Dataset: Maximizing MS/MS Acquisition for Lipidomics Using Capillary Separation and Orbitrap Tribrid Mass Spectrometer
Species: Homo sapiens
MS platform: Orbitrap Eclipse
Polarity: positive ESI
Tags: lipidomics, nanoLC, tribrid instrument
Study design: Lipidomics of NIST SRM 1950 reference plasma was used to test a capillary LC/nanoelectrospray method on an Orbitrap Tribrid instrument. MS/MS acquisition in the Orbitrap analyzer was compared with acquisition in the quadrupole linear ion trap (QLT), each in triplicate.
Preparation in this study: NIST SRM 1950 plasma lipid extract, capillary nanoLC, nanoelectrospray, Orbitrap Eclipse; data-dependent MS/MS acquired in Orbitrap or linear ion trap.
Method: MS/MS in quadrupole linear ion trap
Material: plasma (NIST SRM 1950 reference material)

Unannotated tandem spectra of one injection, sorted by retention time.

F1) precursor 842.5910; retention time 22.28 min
**Vs (>50%)** 184.0201
**S (15-50%)** 237.9720, 262.1801, 614.0480
**M (4-15%)** 102.1190, 104.0720, 464.2290, 518.4680, 659.6060, 783.3960

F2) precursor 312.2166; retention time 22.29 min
**Vs (>50%)** 56.9500, 222.0750, 239.1730, 240.1670
**S (15-50%)** 71.0690, 72.9340, 91.0640, 97.1150, 165.1460, 220.9900, 225.1460, 226.0120, 248.9481, 267.1760

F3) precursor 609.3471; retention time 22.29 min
**Vs (>50%)** 592.3561
**S (15-50%)** 184.0271, 553.5140, 591.4950
**M (4-15%)** 109.0051, 137.0431, 185.0900, 225.1460, 240.2470, 241.0120, 314.1600, 325.1480, 479.2710, 549.3080

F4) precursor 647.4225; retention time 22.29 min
**Vs (>50%)** 535.2820, 591.4561
**S (15-50%)** 184.0491, 479.1721
**M (4-15%)** 627.6801

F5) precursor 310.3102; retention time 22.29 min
**Vs (>50%)** 57.0181, 58.9800, 100.9861
**S (15-50%)** 60.0250, 69.0111, 71.0441, 83.1050, 94.9980, 97.0570, 109.1081, 120.9880, 265.2750, 275.3070, 292.0081

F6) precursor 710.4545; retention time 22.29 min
**Vs (>50%)** 647.4930
**S (15-50%)** 184.0490, 591.3380
**M (4-15%)** 71.0491, 183.2090, 283.0131, 314.2041, 340.3781, 341.1390, 527.5290, 535.2640, 648.0500, 651.4041, 664.2360

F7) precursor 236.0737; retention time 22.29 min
**Vs (>50%)** 140.9750, 219.0231
**S (15-50%)** 57.0041, 94.9010, 104.0501, 180.0491
**M (4-15%)** 56.0370, 57.9751, 76.9260, 102.1071, 105.1030, 135.0421, 158.9590, 179.0730

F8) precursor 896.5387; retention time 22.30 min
**Vs (>50%)** 427.2411, 433.2801, 837.5700
**S (15-50%)** 539.2401, 713.5170
**M (4-15%)** 86.0670, 299.3000, 405.2420, 415.2780, 445.2540, 464.3850, 486.3720

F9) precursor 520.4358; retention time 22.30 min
**Vs (>50%)** 104.1100, 183.9971, 264.2510
**S (15-50%)** 502.3880
**M (4-15%)** 74.0300, 86.1001, 102.1070, 252.2520, 282.2670, 419.1400, 429.4240, 503.2891

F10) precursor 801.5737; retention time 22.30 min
**Vs (>50%)** 184.1470
**S (15-50%)** 185.1080
**M (4-15%)** 86.0700, 186.0771, 618.4771

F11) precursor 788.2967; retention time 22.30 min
**Vs (>50%)** 184.0560, 267.2841, 268.2920, 311.3091
**S (15-50%)** 267.9081, 310.3030
**M (4-15%)** 85.0980, 123.1201, 146.8691, 293.1770, 514.4891, 606.5421, 639.4490, 730.3940

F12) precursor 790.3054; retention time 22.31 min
**Vs (>50%)** 267.2010
**S (15-50%)** 310.2170
**M (4-15%)** 184.0500, 490.0260, 756.3870

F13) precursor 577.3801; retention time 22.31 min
**Vs (>50%)** 119.0890, 465.2950, 521.3430
**S (15-50%)** 264.2770, 520.5650
**M (4-15%)** 91.0750, 104.1201, 166.9420, 184.0381, 252.2401, 274.0190, 347.1880, 403.1971, 409.1400

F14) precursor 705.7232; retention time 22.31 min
**Vs (>50%)** 184.0820
**S (15-50%)** 185.1071, 340.3921

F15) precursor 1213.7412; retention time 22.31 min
**Vs (>50%)** 250.0850, 506.4810
**S (15-50%)** 125.9810, 204.2230, 268.3370, 323.1680, 488.8370, 507.0470, 514.2100, 697.6750, 698.5190, 714.3680, 1153.1951, 1173.9990

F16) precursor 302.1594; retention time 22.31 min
**Vs (>50%)** 99.0100
**S (15-50%)** 102.0360
**M (4-15%)** 54.8950, 71.0060, 85.0770, 95.0061, 141.1480, 163.0181, 202.0880, 213.0610, 284.2290

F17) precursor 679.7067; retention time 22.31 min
**Vs (>50%)** 184.1190, 340.3640
**M (4-15%)** 185.0681, 186.0961

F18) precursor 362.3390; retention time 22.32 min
**Vs (>50%)** 56.9421, 148.9760
**S (15-50%)** 250.8740, 251.1990
**M (4-15%)** 81.0051, 83.0250, 84.9850, 88.9900, 95.0771, 123.0130, 163.1860, 202.1201, 306.8920, 307.2510

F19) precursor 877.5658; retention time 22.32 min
**Vs (>50%)** 104.1171, 184.0771, 465.3750, 466.3940
**S (15-50%)** 86.0640, 105.0640, 185.0831, 186.0010, 464.2921, 467.3281, 694.5460
**M (4-15%)** 406.1960, 578.5140, 845.5610

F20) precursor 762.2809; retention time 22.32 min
**Vs (>50%)** 490.0350, 491.0610, 745.3170
**S (15-50%)** 69.0241, 83.0710, 184.0980, 240.2730, 241.2681, 267.2060, 533.8610, 535.0800, 639.5891, 701.2501, 703.5880

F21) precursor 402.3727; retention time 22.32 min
**Vs (>50%)** 221.0580, 225.0070, 239.0670, 294.9820
**S (15-50%)** 99.1180, 149.0600, 167.0190, 299.0551, 313.1520
**M (4-15%)** 81.0300, 91.0060, 95.0410, 227.0350, 280.9830

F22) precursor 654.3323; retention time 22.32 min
**Vs (>50%)** 236.2250, 264.2990, 581.2590, 637.2860
**M (4-15%)** 119.0790, 162.9130, 224.2200, 282.2770, 393.1260, 474.4440, 476.5821, 492.4810, 511.7850, 525.1870

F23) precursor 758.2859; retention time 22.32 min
**Vs (>50%)** 184.1431
**S (15-50%)** 476.0091, 520.1070, 603.6400
**M (4-15%)** 86.0290, 299.0091, 339.3230, 617.4791

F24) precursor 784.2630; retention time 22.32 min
**Vs (>50%)** 184.0040
**M (4-15%)** 86.1030, 185.0811, 186.0480

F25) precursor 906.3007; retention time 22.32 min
**Vs (>50%)** 95.0561, 282.8631, 354.9370, 358.8970
**S (15-50%)** 82.9620, 184.0430, 189.1920, 299.1280, 355.4001, 359.3071, 428.9240, 429.2320, 495.0771, 590.1771

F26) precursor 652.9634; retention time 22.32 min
**Vs (>50%)** 581.2410
**S (15-50%)** 385.1480, 385.8061, 427.7800, 469.8260, 484.6671, 511.8170, 526.9661, 553.6830, 554.0740, 585.9861, 637.3260
**M (4-15%)** 400.7830, 510.8390

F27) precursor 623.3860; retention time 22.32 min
**Vs (>50%)** 511.2591, 567.3940
**M (4-15%)** 71.0310, 81.0041, 91.0461, 93.1280, 95.0850, 105.1220, 109.0750, 117.0720, 119.1321, 131.1420, 239.1050, 455.1541

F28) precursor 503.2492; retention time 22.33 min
**Vs (>50%)** 337.0970, 419.1430
**S (15-50%)** 255.0181, 339.0610, 362.3690, 421.2090
**M (4-15%)** 164.0470, 268.9060, 271.0700, 299.0730, 353.0640, 437.1040, 447.4470, 485.2930

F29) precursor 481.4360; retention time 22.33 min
**Vs (>50%)** 142.0381
**M (4-15%)** 88.1111, 421.3290

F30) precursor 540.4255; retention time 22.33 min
**Vs (>50%)** 429.2931, 485.3760
**S (15-50%)** 341.3491
**M (4-15%)** 84.9010, 340.2420, 373.2870

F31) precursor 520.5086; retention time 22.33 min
**Vs (>50%)** 104.1200, 184.0361
**S (15-50%)** 264.2380, 502.3630
**M (4-15%)** 252.3141, 282.3311, 337.2470, 419.1510, 503.2170

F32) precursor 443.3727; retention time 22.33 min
**Vs (>50%)** 221.0831, 239.1210
**S (15-50%)** 91.0900, 149.0600, 167.0140, 298.9620, 341.3410, 387.2520
**M (4-15%)** 72.9971, 123.0590, 165.0610, 203.0500, 331.2370, 355.0331

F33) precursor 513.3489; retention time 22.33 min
**Vs (>50%)** 457.3051
**S (15-50%)** 401.2090
**M (4-15%)** 495.3720

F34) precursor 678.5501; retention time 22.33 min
**Vs (>50%)** 184.1420
**S (15-50%)** 185.0170, 186.0020

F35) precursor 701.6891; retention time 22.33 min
**Vs (>50%)** 184.0011
**S (15-50%)** 362.4041, 518.5270, 642.5710
**M (4-15%)** 146.9740, 264.3020, 265.2990, 516.4460, 517.4550, 589.3370, 645.3840, 683.5930

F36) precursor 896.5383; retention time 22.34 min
**Vs (>50%)** 434.2570, 839.5000
**S (15-50%)** 86.1060, 428.2531, 429.2940, 433.2180, 435.2180, 540.1960, 715.4641, 838.5150
**M (4-15%)** 427.1710, 539.3300, 541.2930, 714.6540

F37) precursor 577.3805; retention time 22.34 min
**Vs (>50%)** 119.1350, 466.2670, 522.2551
**S (15-50%)** 120.0890, 184.0981, 465.3140
**M (4-15%)** 91.1010, 102.0061, 123.1200, 202.0831, 216.1720, 285.1920, 521.3690, 561.4531

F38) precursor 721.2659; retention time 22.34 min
**Vs (>50%)** 244.1570
**S (15-50%)** 184.0910, 704.2220

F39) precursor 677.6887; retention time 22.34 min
**Vs (>50%)** 184.1930, 184.9870
**S (15-50%)** 185.9670

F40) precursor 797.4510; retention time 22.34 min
**Vs (>50%)** 184.0741, 305.9471, 614.5831
**S (15-50%)** 104.0800, 738.5330
**M (4-15%)** 86.1190, 185.1191, 205.9930, 620.3101, 620.6580, 638.4420

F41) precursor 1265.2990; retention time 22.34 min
**Vs (>50%)** 266.2420, 490.0990
**S (15-50%)** 98.1360, 112.0481, 139.9290, 240.2661, 489.7040, 490.5020, 519.6070, 521.9811, 737.1400
**M (4-15%)** 183.1920, 556.7310, 631.6560

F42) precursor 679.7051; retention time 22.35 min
**Vs (>50%)** 340.4090, 341.4060, 342.3840
**S (15-50%)** 184.1000, 184.9510, 498.5091, 622.4951
**M (4-15%)** 86.0660, 119.0791, 186.1001, 512.1770, 513.2230, 625.4310, 663.5840

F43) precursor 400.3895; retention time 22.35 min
**Vs (>50%)** 66.9680, 85.0360, 113.0421
**S (15-50%)** 57.0360, 95.0711, 130.9890, 340.3451
**M (4-15%)** 71.0270, 88.0401, 111.1370, 249.2110, 267.2130, 277.1400, 341.3320

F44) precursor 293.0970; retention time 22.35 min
**Vs (>50%)** 101.0360, 123.0810
**S (15-50%)** 57.0300, 149.0090
**M (4-15%)** 58.9371, 71.0660, 83.1040, 95.0710, 97.0880, 109.1351, 121.1460, 197.0420, 219.1600, 257.0790

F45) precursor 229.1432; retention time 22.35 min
**Vs (>50%)** 100.0691
**S (15-50%)** 69.0240
**M (4-15%)** 54.9771, 56.9450, 83.1121, 88.0321, 95.0560, 107.9250, 108.9680, 114.0921, 115.0830, 123.0461, 147.0230, 150.9970

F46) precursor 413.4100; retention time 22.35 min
**Vs (>50%)** 73.9321, 301.0891
**S (15-50%)** 57.0141, 71.0550, 85.1170, 101.0510, 111.0030, 129.0450, 189.0521, 340.4000
**M (4-15%)** 97.0660, 151.0480, 177.0190, 357.9840

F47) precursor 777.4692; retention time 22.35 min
**Vs (>50%)** 184.0780
**S (15-50%)** 521.3090
**M (4-15%)** 184.9991, 493.2111, 594.4680

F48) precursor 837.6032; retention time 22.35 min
**Vs (>50%)** 427.2570, 433.2321
**S (15-50%)** 184.0200, 299.2880, 415.2540, 539.2711, 713.5020
**M (4-15%)** 135.0040, 185.0520, 236.1691, 405.2370, 512.6721, 654.3831

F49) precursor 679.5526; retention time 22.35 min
**Vs (>50%)** 184.0670
**S (15-50%)** 185.0331, 186.0401, 340.4110
**M (4-15%)** 187.0430

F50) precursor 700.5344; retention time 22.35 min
**Vs (>50%)** 517.5380, 641.4531
**S (15-50%)** 146.9590, 184.1071, 264.3130, 515.4951, 516.5261, 640.4490
**M (4-15%)** 86.0900, 87.0110, 221.1250, 239.1240, 495.4540, 520.6000

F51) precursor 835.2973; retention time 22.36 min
**Vs (>50%)** 236.2670, 493.5310
**S (15-50%)** 184.0560, 237.2570, 264.1930, 265.2831, 475.4731, 489.9610, 492.5120
**M (4-15%)** 254.3140, 255.2220, 294.1741, 772.2541, 817.5990

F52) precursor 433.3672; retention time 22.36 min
**Vs (>50%)** 57.0211, 71.0170, 85.0370, 119.0490, 148.9770, 167.0300, 377.2110
**S (15-50%)** 69.0270, 83.0300, 97.0620, 120.0480, 135.0750, 151.0880, 167.9230

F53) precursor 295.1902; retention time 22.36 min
**Vs (>50%)** 225.0121
**S (15-50%)** 73.0191, 90.9761
**M (4-15%)** 56.9680, 95.0230, 109.1281, 221.1821, 226.9760

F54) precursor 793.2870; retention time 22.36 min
**Vs (>50%)** 184.1001
**S (15-50%)** 669.5330
**M (4-15%)** 85.9941, 100.0840, 147.0090, 185.0560, 237.2171

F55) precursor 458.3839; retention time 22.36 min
**Vs (>50%)** 127.0880
**S (15-50%)** 153.0460, 180.9860, 199.0360, 203.0990, 308.3441
**M (4-15%)** 56.9360, 89.0801, 108.9671, 121.0550, 132.9810, 185.1240, 315.2260, 402.2250

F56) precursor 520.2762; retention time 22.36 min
**Vs (>50%)** 104.0360, 184.0950
**S (15-50%)** 502.3680
**M (4-15%)** 86.0831, 264.2701, 337.2071, 419.1920, 503.2331

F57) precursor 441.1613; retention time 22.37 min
**Vs (>50%)** 99.1050
**S (15-50%)** 159.0290, 352.1380, 381.3160
**M (4-15%)** 81.0380, 83.0540, 95.0961, 97.1280, 109.1470, 111.0610, 152.9980, 181.1210, 315.1270, 385.1060

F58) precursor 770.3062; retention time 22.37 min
**Vs (>50%)** 184.0410, 314.3500, 587.4910
**S (15-50%)** 711.5910
**M (4-15%)** 85.0301, 86.0971, 94.9441, 109.0870, 146.9481, 267.2170, 268.0881, 328.1110, 470.1140, 514.4930

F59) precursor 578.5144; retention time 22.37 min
**Vs (>50%)** 466.3280, 522.2610
**S (15-50%)** 119.1150, 120.0901, 184.0040, 465.2520, 543.4641, 561.5010
**M (4-15%)** 104.0440, 123.0530, 202.0960, 285.2031, 392.0670, 507.2690

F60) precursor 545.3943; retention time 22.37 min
**Vs (>50%)** 104.1330, 184.0470
**S (15-50%)** 185.1130, 527.4150
**M (4-15%)** 85.9980, 105.0570, 123.0640, 124.9430, 486.1030, 486.4890, 510.3851

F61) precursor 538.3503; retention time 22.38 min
**Vs (>50%)** 104.1271, 183.9980
**S (15-50%)** 298.9620, 301.1080, 417.0620, 520.4691
**M (4-15%)** 148.9381, 166.9590, 223.0860, 264.3210, 300.1390, 360.9480, 504.9650

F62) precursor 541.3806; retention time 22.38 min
**Vs (>50%)** 429.2491, 485.3441
**M (4-15%)** 340.3820, 341.2801, 373.2310

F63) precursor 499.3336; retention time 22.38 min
**Vs (>50%)** 443.2201
**S (15-50%)** 387.2630
**M (4-15%)** 184.1051, 185.9911, 387.8051, 481.4140

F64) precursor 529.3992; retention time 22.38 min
**Vs (>50%)** 102.1380, 104.1110, 184.0880
**M (4-15%)** 85.1020, 283.1821, 472.3090, 510.3751

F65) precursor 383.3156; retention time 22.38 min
**Vs (>50%)** 67.0270, 84.9641, 113.0181
**S (15-50%)** 56.9781, 70.9821, 95.0220, 131.0560

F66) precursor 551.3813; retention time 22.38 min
**Vs (>50%)** 220.9841, 239.1001, 240.1360, 492.2780
**S (15-50%)** 167.0350, 184.0630, 222.0201, 225.0190, 226.0490, 295.0240, 296.0291, 299.1640, 300.0901, 370.1220

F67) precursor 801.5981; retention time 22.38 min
**Vs (>50%)** 184.0771, 619.5100
**S (15-50%)** 146.9371, 743.4830
**M (4-15%)** 86.0881, 184.9731, 597.6050

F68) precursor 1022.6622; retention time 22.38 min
**Vs (>50%)** 262.2890
**S (15-50%)** 250.2791, 518.4800
**M (4-15%)** 184.1321, 261.9691, 264.1900, 353.7671, 413.8580, 488.3070, 773.2650, 963.8871, 1004.5450

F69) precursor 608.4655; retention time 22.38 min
**Vs (>50%)** 184.0551, 608.4711
**S (15-50%)** 316.3220
**M (4-15%)** 222.1551, 224.9940, 239.2511, 240.0090, 299.8770, 368.4021, 552.4061, 590.3890, 590.7411

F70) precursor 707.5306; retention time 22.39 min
**Vs (>50%)** 184.0860
**S (15-50%)** 185.0630, 186.0910
**M (4-15%)** 187.0650

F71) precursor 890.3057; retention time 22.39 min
**Vs (>50%)** 184.1000, 589.8380, 590.2490, 634.1161
**S (15-50%)** 82.9360, 86.0621, 97.0250, 268.1920, 495.1380, 514.4660, 521.2831, 633.3230, 634.5450, 872.3170

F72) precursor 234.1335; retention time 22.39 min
**Vs (>50%)** 154.9740, 173.0370, 217.2010
**S (15-50%)** 111.0451
**M (4-15%)** 54.9810, 56.9050, 71.0180, 83.0240, 89.1091, 92.9761, 101.0020, 129.0870, 146.9160, 199.0360

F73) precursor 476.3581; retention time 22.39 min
**Vs (>50%)** 149.0551, 221.1320, 224.9980, 239.0280, 295.0861, 298.9710, 369.1780
**S (15-50%)** 166.9590, 281.1071, 313.0900, 355.1410, 381.3060
**M (4-15%)** 72.9670, 227.0280

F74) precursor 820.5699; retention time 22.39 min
**Vs (>50%)** 184.0621, 637.5610
**S (15-50%)** 85.9970, 761.5400
**M (4-15%)** 146.9490, 489.2830

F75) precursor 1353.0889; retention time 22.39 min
**Vs (>50%)** 184.0910
**S (15-50%)** 185.1301
**M (4-15%)** 124.9330, 183.7790, 186.2171, 697.3401

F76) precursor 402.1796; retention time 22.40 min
**Vs (>50%)** 99.0380, 225.0910, 226.1370, 239.0560, 240.0491, 296.1090
**S (15-50%)** 100.0880, 171.0260, 221.0580, 222.0810, 254.9570, 300.0450, 314.1680, 347.1660

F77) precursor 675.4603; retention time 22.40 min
**Vs (>50%)** 183.9100
**S (15-50%)** 86.9990, 88.0790
**M (4-15%)** 657.5991

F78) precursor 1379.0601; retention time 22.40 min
**Vs (>50%)** 184.0390
**M (4-15%)** 185.1201, 638.5541, 704.5000, 961.9880

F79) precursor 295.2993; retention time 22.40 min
**Vs (>50%)** 225.0641
**S (15-50%)** 73.0111, 91.0790, 227.0370
**M (4-15%)** 57.0381

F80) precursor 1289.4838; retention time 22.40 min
**Vs (>50%)** 588.8580, 616.9661, 648.9221, 676.0831
**S (15-50%)** 504.9391, 532.8860, 574.8290, 590.9000, 615.8650, 617.4921, 748.1320
**M (4-15%)** 564.0901, 591.5151, 674.9060

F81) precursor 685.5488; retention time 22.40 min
**Vs (>50%)** 570.6151
**M (4-15%)** 95.0380, 184.0190, 265.2480, 266.2490, 354.9070, 355.2321, 355.7581, 356.1260, 359.1260, 359.9961, 430.1400

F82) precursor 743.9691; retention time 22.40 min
**Vs (>50%)** 183.9750, 538.9590, 620.8530
**S (15-50%)** 240.2201, 355.0150, 412.9040, 454.6651, 490.0110, 496.7160, 497.0370, 511.7541, 525.9141, 547.9670, 702.1111

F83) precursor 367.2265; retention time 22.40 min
**Vs (>50%)** 197.1190, 349.3040, 367.2260
**S (15-50%)** 56.9991, 293.2630
**M (4-15%)** 81.0410, 82.9750, 95.1021, 97.1361, 237.2130, 254.9600, 255.3000, 283.0900, 311.1121

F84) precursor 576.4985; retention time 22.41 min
**Vs (>50%)** 104.0290, 184.0480, 279.2470, 464.3790, 559.5400
**S (15-50%)** 81.0900, 86.0480, 95.0920, 96.9820, 137.0650, 202.1261, 367.4441, 523.4490, 541.4910

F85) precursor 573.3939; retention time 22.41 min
**Vs (>50%)** 433.2740
**S (15-50%)** 377.2700, 489.3541
**M (4-15%)** 74.0550, 285.1890, 314.3321, 517.5470, 555.4780

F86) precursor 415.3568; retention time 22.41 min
**Vs (>50%)** 119.0331, 120.0600
**S (15-50%)** 151.0571
**M (4-15%)** 71.1000, 91.0570, 111.0780, 128.9940, 135.0090, 152.0700, 177.0580, 178.0470, 191.0991, 192.0150, 202.0730

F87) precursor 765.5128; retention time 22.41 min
**Vs (>50%)** 184.0500, 514.4570, 582.4531, 638.4561, 706.4990
**S (15-50%)** 86.0420, 146.8690, 560.4631, 697.5881, 705.5620
**M (4-15%)** 185.0920, 581.5540, 582.8641, 698.1931

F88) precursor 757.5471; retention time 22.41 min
**Vs (>50%)** 184.0560
**S (15-50%)** 185.0350, 186.0290, 574.5071
**M (4-15%)** 86.0701, 87.0510, 284.0020, 638.5740, 697.5281, 698.5740

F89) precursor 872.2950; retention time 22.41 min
**Vs (>50%)** 590.0161
**S (15-50%)** 83.0510, 294.2901, 590.5071, 633.8690
**M (4-15%)** 96.9950, 154.1411, 266.2000, 344.0130, 614.0070, 620.5020, 643.3640, 784.6940, 828.4260

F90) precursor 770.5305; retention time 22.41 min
**Vs (>50%)** 184.0441, 314.3650
**S (15-50%)** 185.0580, 587.5380, 711.4520
**M (4-15%)** 86.0771, 95.1010, 104.1020, 146.9191, 377.2861, 439.2101, 532.1981

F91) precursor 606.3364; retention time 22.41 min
**Vs (>50%)** 315.3040
**S (15-50%)** 314.3110
